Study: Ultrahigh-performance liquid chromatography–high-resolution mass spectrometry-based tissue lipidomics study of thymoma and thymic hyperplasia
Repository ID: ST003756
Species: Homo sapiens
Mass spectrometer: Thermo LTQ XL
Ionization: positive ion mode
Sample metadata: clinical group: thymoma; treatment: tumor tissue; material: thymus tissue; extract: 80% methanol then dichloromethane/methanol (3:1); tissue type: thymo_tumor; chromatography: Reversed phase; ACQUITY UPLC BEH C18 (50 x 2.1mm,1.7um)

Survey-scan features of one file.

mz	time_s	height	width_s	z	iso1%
810.528	513	7.4e4	17	-	-
819.607	513	4.9e4	27	-	-
810.496	513	4.3e4	18	-	-
762.627	513	4.1e4	26	-	-
812.579	513	2.8e4	27	-	-
810.795	513	2.6e4	20	-	-
810.418	513	2.6e4	16	3	130
202.904	513	2.4e4	27	-	-
760.854	513	2.1e4	8	-	-
813.292	513	1.6e4	8	-	-
810.677	513	7.4e4	27	-	-
848.556	513	2.2e4	31	1	60
810.361	513	1.8e4	4	3	204
756.593	513	1.2e4	12	-	-
811.692	514	3.2e4	19	-	-
241.549	514	1.6e4	15	-	-
774.543	514	1.3e4	10	-	-
274.275	514	1.3e4	6	-	-
634.540	515	6.3e4	28	1	46
758.627	515	5.0e4	16	-	-
810.502	515	4.0e4	6	1	41
810.427	515	2.5e4	11	-	-
811.697	515	1.9e4	8	-	-
734.485	515	1.8e4	6	-	-
684.555	515	1.4e4	5	-	-
810.662	516	7.0e4	14	-	-
200.148	516	4.4e4	8	-	-
734.623	516	2.9e4	6	-	-
800.585	516	2.5e4	4	-	-
792.588	516	2.5e4	24	-	-
762.634	516	2.2e4	20	-	-
761.675	516	2.2e4	4	-	-
203.155	516	1.1e4	6	-	-
818.603	517	1.0e5	25	-	-
760.528	517	8.7e4	10	-	-
782.606	517	5.9e4	16	1	70
761.545	517	5.0e4	13	1	53
734.528	517	3.2e4	11	-	-
734.512	517	3.0e4	11	-	-
810.468	517	3.0e4	24	-	-
811.675	517	2.8e4	5	-	-
809.602	517	1.7e4	6	-	-
582.593	517	1.7e4	13	-	-
766.537	517	1.7e4	24	-	-
757.624	518	1.1e5	28	-	-
810.550	518	8.8e4	20	1	53
734.607	518	6.6e4	10	-	-
832.581	518	4.6e4	25	-	-
749.532	518	1.8e4	43	-	-
778.565	518	1.4e4	11	-	-
798.624	519	1.7e4	25	-	-
759.629	519	1.4e4	8	-	-
812.640	520	4.1e4	17	-	-
760.381	520	1.7e4	4	-	-
930.605	520	1.7e4	20	-	-
810.816	520	1.6e4	11	-	-
813.637	520	5.5e4	30	-	-
796.604	520	2.3e4	23	-	-
747.575	520	2.3e4	20	-	-
734.644	520	2.2e4	10	-	-
736.596	520	2.0e4	8	-	-
760.394	520	1.8e4	8	2	77
836.646	520	1.2e4	4	-	-
906.606	521	6.0e4	18	-	-
429.404	521	3.5e4	5	-	-
761.651	521	3.0e4	18	-	-
760.342	521	1.6e4	9	-	-
810.564	522	9.9e4	15	1	51
786.508	522	9.0e4	18	1	46
786.499	522	6.2e4	11	1	66
761.632	522	5.1e4	7	-	-
761.507	522	2.8e4	18	-	-
786.453	522	2.8e4	6	-	-
787.485	522	2.5e4	13	-	-
761.697	522	1.9e4	16	-	-
199.619	522	1.2e4	27	-	-
294.577	522	1.2e4	17	-	-
761.562	523	6.9e4	13	-	-
787.706	523	3.1e4	7	-	-
788.633	524	4.7e4	33	-	-
786.842	524	3.6e4	4	1	57
786.375	524	3.3e4	8	3	208
193.360	524	2.2e4	17	-	-
786.179	524	1.7e4	10	-	-
453.485	524	1.6e4	15	-	-
786.970	524	1.6e4	9	2	154
171.800	524	1.2e4	11	-	-
786.361	525	3.6e4	7	3	188
760.720	525	2.4e4	9	-	-
786.244	525	2.3e4	22	-	-
786.292	525	2.2e4	27	-	-
786.228	525	1.7e4	4	-	-
787.122	525	1.0e4	5	-	-
200.144	526	4.4e4	19	-	-
786.345	526	3.3e4	11	2	103
787.771	526	2.6e4	23	-	-
786.922	526	2.5e4	10	-	-
786.858	526	2.4e4	31	-	-
786.286	526	2.3e4	11	2	151
786.211	526	2.0e4	16	-	-
811.553	526	1.6e4	5	-	-
787.398	526	1.6e4	8	-	-
787.804	526	1.4e4	14	-	-
788.503	526	1.2e4	6	-	-
196.653	527	7.4e4	34	2	18
198.277	527	6.1e4	12	-	-
746.571	527	4.4e4	20	-	-
786.403	527	3.5e4	24	3	171
429.411	527	3.3e4	13	-	-
196.904	527	3.2e4	33	-	-
786.829	527	3.1e4	22	-	-
787.444	527	2.6e4	18	3	77
800.570	527	2.5e4	10	-	-
786.337	527	2.0e4	16	-	-
870.552	527	1.8e4	15	-	-
174.802	527	1.7e4	23	-	-
787.003	527	1.6e4	8	-	-
811.528	527	1.6e4	11	-	-
241.544	527	1.5e4	11	-	-
198.357	527	1.5e4	24	-	-
805.573	527	1.4e4	20	-	-
786.145	527	1.4e4	8	-	-
412.777	527	1.2e4	18	-	-
190.851	527	1.2e4	8	-	-
760.659	527	3.6e4	12	-	-
786.382	527	3.2e4	14	2	78
902.569	527	2.3e4	19	-	-
788.673	527	2.1e4	26	-	-
787.819	527	1.9e4	9	-	-
786.121	527	1.6e4	8	1	62
786.179	527	1.6e4	18	-	-
174.691	527	1.6e4	20	-	-
760.473	527	1.5e4	7	-	-
811.685	527	1.4e4	5	-	-
798.091	527	1.3e4	11	-	-
198.195	527	1.3e4	18	-	-
780.237	527	1.3e4	26	-	-
810.570	528	9.0e4	15	-	-
786.417	528	3.6e4	11	3	122
836.637	528	2.8e4	13	-	-
196.778	528	2.3e4	25	-	-
787.263	528	1.3e4	6	-	-
793.049	528	1.3e4	36	-	-
786.458	529	6.2e4	9	-	-
787.744	529	3.1e4	21	1	51
787.414	529	2.2e4	9	3	106
786.317	529	2.2e4	23	-	-
786.984	529	1.8e4	18	-	-
756.555	529	1.7e4	26	-	-
811.675	529	1.7e4	15	-	-
787.882	529	1.7e4	8	-	-
786.162	529	1.6e4	9	-	-
785.089	529	1.5e4	11	-	-
692.524	529	1.4e4	18	-	-
790.611	530	8.0e4	31	-	-
787.524	530	4.2e4	18	-	-
797.589	530	2.0e4	11	-	-
786.885	530	1.8e4	14	-	-
787.025	530	1.4e4	9	-	-
786.382	531	3.2e4	17	3	165
786.298	531	2.0e4	22	-	-
810.709	531	2.0e4	6	-	-
811.553	531	2.0e4	4	-	-
787.337	531	1.6e4	9	-	-
774.545	531	1.5e4	8	-	-
786.711	532	8.2e4	18	1	57
813.600	532	7.4e4	14	-	-
761.615	532	5.0e4	6	-	-
787.685	532	4.4e4	11	-	-
200.140	532	4.2e4	7	-	-
786.442	532	4.1e4	24	2	60
786.874	532	2.3e4	5	-	-
786.275	532	2.2e4	17	-	-
806.076	532	2.2e4	11	-	-
304.300	532	1.4e4	7	-	-
761.663	532	1.4e4	6	-	-
787.942	532	1.4e4	6	-	-
610.184	532	1.3e4	41	-	-
786.670	533	1.1e5	33	1	69
786.477	533	5.7e4	29	-	-
764.560	533	5.7e4	23	-	-
812.590	533	2.7e4	7	-	-
810.531	533	2.4e4	10	-	-
760.672	533	2.0e4	11	-	-
761.514	533	1.5e4	4	-	-
688.529	533	1.1e4	6	-	-
788.654	534	2.5e4	14	-	-
786.261	534	1.7e4	14	-	-
198.354	534	1.2e4	4	-	-
520.508	534	1.1e4	10	-	-
789.129	534	1.1e4	7	-	-
198.273	534	5.7e4	4	-	-
809.586	534	5.5e4	35	-	-
786.804	534	3.5e4	28	1	58
786.817	534	2.9e4	11	1	71
787.834	534	1.6e4	6	-	-
541.538	534	1.4e4	12	-	-
539.542	534	1.3e4	12	-	-
789.589	534	1.3e4	4	-	-
198.192	534	1.1e4	4	-	-
